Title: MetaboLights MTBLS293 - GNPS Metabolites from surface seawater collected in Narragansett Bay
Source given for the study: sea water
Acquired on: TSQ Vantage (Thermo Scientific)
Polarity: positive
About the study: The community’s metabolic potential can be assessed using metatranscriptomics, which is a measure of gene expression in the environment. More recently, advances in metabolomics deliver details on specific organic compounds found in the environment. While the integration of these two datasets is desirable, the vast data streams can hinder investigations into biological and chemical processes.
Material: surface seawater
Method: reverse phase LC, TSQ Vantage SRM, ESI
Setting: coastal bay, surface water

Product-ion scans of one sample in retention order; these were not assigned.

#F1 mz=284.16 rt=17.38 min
mz,intensity
126.19,4
205.14,7
206.07,37
223.05,14
224.08,100
266.16,4
267.21,4
284.30,7

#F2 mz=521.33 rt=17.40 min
mz,intensity
467.29,6
468.26,13
485.06,10
486.14,66
503.20,5
504.14,100

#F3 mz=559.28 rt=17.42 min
mz,intensity
504.22,3
505.31,3
522.21,11
523.26,7
540.26,100
541.27,45
542.25,5

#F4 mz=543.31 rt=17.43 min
mz,intensity
399.29,5
400.22,39
418.27,53
489.28,8
506.22,10
507.25,45
524.29,8
525.24,100

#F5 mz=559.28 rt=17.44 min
mz,intensity
504.24,4
522.21,16
523.34,12
539.61,3
540.20,100
541.28,77
542.21,22

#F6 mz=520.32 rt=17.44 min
mz,intensity
459.16,3
465.22,6
466.27,21
474.16,5
482.76,4
484.21,42
502.14,100
503.34,5

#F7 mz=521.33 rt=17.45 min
mz,intensity
468.35,3
469.29,14
486.16,3
487.18,49
504.26,5
505.17,100

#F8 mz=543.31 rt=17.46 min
mz,intensity
400.34,28
401.40,25
418.29,37
419.33,57
489.25,4
490.26,15
506.22,6
507.32,32
508.22,54
525.16,64
526.19,100

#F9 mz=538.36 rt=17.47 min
mz,intensity
487.28,4
504.14,6
505.11,22
522.14,12
523.09,100

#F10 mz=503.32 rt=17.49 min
mz,intensity
342.37,4
345.33,3
466.34,14
467.27,59
485.21,100
486.39,3

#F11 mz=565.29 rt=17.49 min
mz,intensity
259.07,6
462.23,4
484.34,10
503.06,19
504.08,5
521.01,9
521.86,11
527.49,3
528.23,10
543.12,9
545.22,27
546.33,95
547.22,100
548.22,19
565.28,24

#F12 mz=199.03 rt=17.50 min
mz,intensity
68.88,26
71.00,9
71.93,11
78.98,9
80.86,16
82.85,33
84.94,8
85.95,10
92.95,15
94.97,17
96.93,50
100.03,21
107.02,25
110.96,15
114.03,21
120.99,22
125.00,16
127.95,18
157.91,53
180.08,10
181.07,40
199.12,100

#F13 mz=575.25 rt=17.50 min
mz,intensity
221.15,4
240.22,3
281.22,5
324.15,9
515.03,5
516.81,6
519.41,6
519.94,10
520.45,13
525.41,6
538.03,59
539.24,13
555.49,18
556.20,78
557.09,100
557.77,6
566.15,17

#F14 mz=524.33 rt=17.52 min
mz,intensity
237.82,4
395.31,4
467.29,7
468.98,5
469.52,5
470.24,11
478.31,4
486.22,7
487.41,6
488.31,61
503.99,5
505.35,13
506.12,100
515.15,9

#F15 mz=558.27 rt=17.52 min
mz,intensity
504.30,5
522.18,16
539.30,9
540.23,100
541.27,14

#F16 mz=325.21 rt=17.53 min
mz,intensity
210.31,4
213.19,6
268.10,18
269.10,100
306.77,4
307.29,9
325.26,14

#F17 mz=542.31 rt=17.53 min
mz,intensity
220.57,5
368.24,3
398.26,5
399.18,43
417.31,57
426.87,4
488.49,10
504.19,6
505.08,8
506.20,69
523.31,13
524.31,100
525.17,34

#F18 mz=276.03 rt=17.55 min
mz,intensity
106.79,3
151.01,6
199.00,100
204.32,8
206.23,6
215.08,23
216.19,11
230.00,4
232.08,7
234.37,5
234.98,82
246.02,8
252.42,5
257.34,6
258.01,23
259.13,12
260.15,8
276.09,22

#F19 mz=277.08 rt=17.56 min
mz,intensity
198.95,67
199.85,3
217.11,3
235.11,4
235.79,4
256.18,2
259.15,7
277.08,100

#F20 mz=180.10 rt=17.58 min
mz,intensity
151.96,100
165.00,10
180.08,13

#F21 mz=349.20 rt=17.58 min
mz,intensity
177.22,6
183.13,4
193.33,7
197.11,8
219.07,6
223.08,5
229.03,5
237.21,12
239.21,6
247.30,4
248.99,14
255.34,5
295.27,9
297.34,5
302.90,7
305.34,4
307.90,10
313.10,37
330.38,4
331.12,100
340.17,9
349.13,5

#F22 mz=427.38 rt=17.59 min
mz,intensity
129.02,24
137.09,3
140.92,3
149.19,3
170.89,4
193.90,4
240.76,4
268.99,100
287.13,72
297.30,7
298.95,3
301.19,10
315.42,9
346.53,7
347.25,5
364.24,4
381.27,6
382.17,4
390.83,4
406.33,6
409.25,24

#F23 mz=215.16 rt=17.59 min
mz,intensity
114.96,4
123.13,3
143.18,3
154.98,6
169.13,3
170.91,6
172.98,4
173.85,27
179.17,4
194.73,3
197.04,100
215.13,26

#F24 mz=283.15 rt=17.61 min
mz,intensity
125.03,4
133.91,10
204.97,27
210.33,5
211.22,5
223.08,100
255.02,4
265.19,20
283.27,4

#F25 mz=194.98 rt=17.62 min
mz,intensity
88.89,8
132.98,8
134.94,24
138.03,4
153.11,7
153.89,100
166.06,3
174.01,3
176.97,11
195.15,11

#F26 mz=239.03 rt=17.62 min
mz,intensity
87.90,100
94.92,5
112.64,5
139.16,5
152.96,16
163.19,42
175.09,9
179.23,31
188.28,6
189.18,6
193.03,6
195.05,5
195.94,9
196.97,28
198.04,7
203.15,10
207.08,6
217.99,9
220.42,5
221.07,70
221.77,7
239.05,16

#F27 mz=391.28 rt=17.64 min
mz,intensity
148.96,55
150.08,42
150.79,18
166.89,32
168.03,9
261.29,15
271.23,14
279.26,15
280.10,23
280.91,65
281.45,10
302.69,36
330.06,21
333.12,23
345.08,13
347.16,8
348.40,33
349.11,20
356.95,14
358.07,19
375.07,100
376.38,22

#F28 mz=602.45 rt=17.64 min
mz,intensity
277.26,8
290.93,13
291.44,6
310.12,6
407.14,10
455.04,4
467.07,22
479.53,7
492.96,19
503.31,9
522.42,14
567.43,17
578.97,23
584.20,21
585.21,100

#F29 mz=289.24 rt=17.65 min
mz,intensity
108.98,60
144.85,32
149.14,16
158.99,14
187.20,12
208.93,16
211.17,18
215.12,32
220.98,41
226.34,17
231.28,48
233.13,73
245.97,16
247.19,33
247.90,81
252.97,68
261.05,33
265.91,14
270.54,14
271.12,100
271.88,13
289.25,52

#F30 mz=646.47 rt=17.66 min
mz,intensity
276.85,25
291.04,5
321.01,6
335.29,9
379.42,14
418.06,10
429.25,4
436.82,4
450.54,5
468.95,6
494.79,13
513.45,6
518.94,20
549.25,5
552.82,13
565.38,5
582.88,4
588.45,5
589.32,27
599.95,10
611.17,15
629.16,100
